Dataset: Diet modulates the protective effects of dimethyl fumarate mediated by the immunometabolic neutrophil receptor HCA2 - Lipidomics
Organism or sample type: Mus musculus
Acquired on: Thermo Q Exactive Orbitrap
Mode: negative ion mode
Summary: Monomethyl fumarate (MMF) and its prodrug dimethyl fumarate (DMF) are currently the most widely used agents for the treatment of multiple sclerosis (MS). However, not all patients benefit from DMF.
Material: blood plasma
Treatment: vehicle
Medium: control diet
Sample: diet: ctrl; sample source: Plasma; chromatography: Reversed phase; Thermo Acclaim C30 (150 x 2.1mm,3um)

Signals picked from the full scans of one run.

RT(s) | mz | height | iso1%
1230 | 361.163 | 7.8e5 | 20
1303 | 588.899 | 8.0e5 | 9
2203 | 588.898 | 2.0e6 | 10
2203 | 656.886 | 1.6e6 | 11
2203 | 724.873 | 1.6e6 | 11
2203 | 792.860 | 1.4e6 | 14
2203 | 520.910 | 1.4e6 | 10
2203 | 860.848 | 1.1e6 | 13
2203 | 928.836 | 1.0e6 | 14
2203 | 996.823 | 8.7e5 | 18
2258 | 469.781 | 3.6e6 | -
2258 | 483.796 | 3.5e6 | -
2258 | 352.853 | 1.7e6 | -
2258 | 366.869 | 1.2e6 | -
2258 | 465.786 | 1.1e6 | -
2258 | 343.995 | 9.5e5 | 15
2258 | 479.802 | 9.1e5 | -
